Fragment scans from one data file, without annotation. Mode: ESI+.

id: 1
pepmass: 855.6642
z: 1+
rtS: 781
mass,Relative intensity
67.057,39
71.094,40
135.872,44
361.916,47
407.935,44
511.078,53
608.808,50
620.361,51
855.663,1000

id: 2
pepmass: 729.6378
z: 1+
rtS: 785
mass,Relative intensity
56.070,33
77.083,31
80.054,34
143.036,37
545.528,42
591.315,41
729.635,1000

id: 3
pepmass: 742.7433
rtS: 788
mass,Relative intensity
189.816,65
510.766,412
528.777,1000
546.790,637

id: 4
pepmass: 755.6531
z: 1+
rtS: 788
mass,Relative intensity
63.006,46
188.202,53
209.100,49
227.037,57
301.278,53
363.763,68
755.653,1000

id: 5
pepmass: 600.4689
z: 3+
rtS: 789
mass,Relative intensity
133.086,177
177.112,121
284.890,57
386.836,223
404.848,1000
415.253,365
600.467,129

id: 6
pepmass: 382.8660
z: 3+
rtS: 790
mass,Relative intensity
142.948,71
164.930,647
244.897,48
262.907,182
266.878,412
284.889,1000
364.855,65

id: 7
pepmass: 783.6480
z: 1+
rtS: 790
mass,Relative intensity
58.542,83
59.694,70
61.484,75
63.136,80
67.216,92
91.368,188
114.348,90
133.746,94
136.608,86
146.372,83
187.448,96
586.462,90
783.649,1000

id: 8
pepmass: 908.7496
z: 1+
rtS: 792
mass,Relative intensity
171.937,717
197.081,819
246.203,785
474.532,798
632.513,801
735.543,1000
753.471,863

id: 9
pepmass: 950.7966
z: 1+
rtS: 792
mass,Relative intensity
88.112,1000
325.993,42
422.208,41

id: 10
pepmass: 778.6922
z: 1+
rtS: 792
mass,Relative intensity
74.104,84
116.144,1000
117.007,82
147.931,86
214.259,86
284.865,92
507.438,398
519.437,116
521.457,150
535.466,111

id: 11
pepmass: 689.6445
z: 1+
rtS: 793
mass,Relative intensity
57.070,120
83.086,114
85.101,109
89.060,163
110.870,101
133.086,126
135.951,105
177.113,131
238.960,111
379.802,124
391.458,121
523.875,128
604.510,116
605.532,124
657.125,144
689.643,1000

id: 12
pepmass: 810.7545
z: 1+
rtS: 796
mass,Relative intensity
62.587,52
63.220,47
78.584,50
88.112,1000
101.407,57
107.369,52
180.381,56
239.360,58
242.323,56
272.472,54
466.367,58

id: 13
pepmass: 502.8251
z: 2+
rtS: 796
mass,Relative intensity
88.112,475
164.930,318
266.878,166
284.889,552
306.871,137
368.827,203
386.837,1000
404.848,792

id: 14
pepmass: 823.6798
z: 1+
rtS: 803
mass,Relative intensity
69.988,107
75.905,101
276.304,117
823.683,1000

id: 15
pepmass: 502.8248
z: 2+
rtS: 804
mass,Relative intensity
88.112,247
164.930,194
266.878,173
284.889,543
306.870,111
368.826,187
386.837,1000
404.847,709

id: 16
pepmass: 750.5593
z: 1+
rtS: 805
mass,Relative intensity
88.112,1000

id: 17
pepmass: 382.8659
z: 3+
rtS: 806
mass,Relative intensity
142.948,96
164.930,665
244.896,67
262.907,179
266.878,427
284.889,1000
364.854,52

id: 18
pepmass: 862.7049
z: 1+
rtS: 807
mass,Relative intensity
77.914,79
88.112,1000
196.097,654
258.785,89
267.068,94
390.218,99
550.759,139
568.766,221
630.719,121
862.709,174

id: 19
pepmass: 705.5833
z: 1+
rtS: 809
mass,Relative intensity
59.049,9
63.963,10
93.122,11
166.030,11
194.852,12
342.005,12
392.144,15
396.883,15
705.583,1000

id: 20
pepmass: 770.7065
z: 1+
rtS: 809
mass,Relative intensity
88.112,1000

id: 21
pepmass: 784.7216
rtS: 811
mass,Relative intensity
102.128,1000

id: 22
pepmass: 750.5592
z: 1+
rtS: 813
mass,Relative intensity
88.112,1000

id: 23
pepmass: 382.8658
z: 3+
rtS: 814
mass,Relative intensity
142.948,102
164.930,696
244.896,63
262.906,165
266.878,415
284.889,1000
346.845,46
364.855,51

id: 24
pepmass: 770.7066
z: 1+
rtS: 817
mass,Relative intensity
88.112,1000

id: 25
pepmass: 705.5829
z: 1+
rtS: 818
mass,Relative intensity
53.894,28
59.049,56
74.875,34
312.801,40
589.517,37
705.582,1000

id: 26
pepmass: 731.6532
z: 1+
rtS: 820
mass,Relative intensity
59.049,61
76.950,41
129.140,44
204.998,40
271.105,44
330.816,56
536.212,56
540.109,48
650.086,54
731.653,1000

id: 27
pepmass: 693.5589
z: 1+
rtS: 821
mass,Relative intensity
52.037,58
54.970,72
61.057,63
138.115,103
196.820,82
196.839,98
325.214,490
693.556,1000

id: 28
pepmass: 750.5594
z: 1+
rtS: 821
mass,Relative intensity
88.112,1000

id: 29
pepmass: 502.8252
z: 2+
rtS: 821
mass,Relative intensity
88.112,233
164.930,293
266.879,195
284.889,512
306.871,101
368.826,229
386.837,1000
404.847,729

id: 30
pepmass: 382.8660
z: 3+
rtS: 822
mass,Relative intensity
142.948,92
164.930,650
244.896,70
262.907,182
266.878,460
284.889,1000
346.844,41
364.855,57

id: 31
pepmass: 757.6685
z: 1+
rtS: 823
mass,Relative intensity
75.045,55
87.028,49
124.051,57
311.057,68
757.668,1000

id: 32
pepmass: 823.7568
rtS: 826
mass,Relative intensity
100.883,790
176.064,894
306.858,836
462.533,782
512.081,1000
551.498,882
783.299,932

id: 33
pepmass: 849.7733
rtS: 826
mass,Relative intensity
70.052,668
76.915,595
92.963,784
100.089,727
639.493,1000
681.515,800
762.595,726

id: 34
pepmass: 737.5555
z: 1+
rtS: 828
mass,Relative intensity
74.096,43
108.140,37
307.074,41
434.204,51
644.738,46
737.555,1000

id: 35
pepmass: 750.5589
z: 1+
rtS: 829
mass,Relative intensity
88.112,1000

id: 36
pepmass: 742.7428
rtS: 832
mass,Relative intensity
239.929,59
333.657,59
426.828,104
440.773,78
510.763,437
528.777,1000
546.786,494

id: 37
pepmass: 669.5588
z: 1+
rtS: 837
mass,Relative intensity
59.049,124
87.907,92
165.072,92
224.964,114
301.214,466
399.453,103
453.816,100
619.839,108
669.558,1000

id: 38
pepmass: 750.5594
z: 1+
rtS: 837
mass,Relative intensity
88.112,1000

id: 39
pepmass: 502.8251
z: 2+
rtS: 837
mass,Relative intensity
88.112,249
164.930,265
266.878,167
284.889,573
306.870,151
368.826,250
386.837,1000
404.848,742

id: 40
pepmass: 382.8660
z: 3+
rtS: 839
mass,Relative intensity
142.948,81
164.930,644
244.896,56
262.907,175
266.878,408
284.889,1000
364.856,64

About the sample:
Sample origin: Homo sapiens
MS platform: Thermo Q Exactive Orbitrap
Sample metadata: material: prostate cancer cells; genotype: THEM6 knockout 1 (CRISPR); extract: butanol-methanol 1:1; strain: 22Rv1; chromatography: Reversed phase; Acquity CSH C18 (100 x 2.1mm, 1.7um)
Dataset: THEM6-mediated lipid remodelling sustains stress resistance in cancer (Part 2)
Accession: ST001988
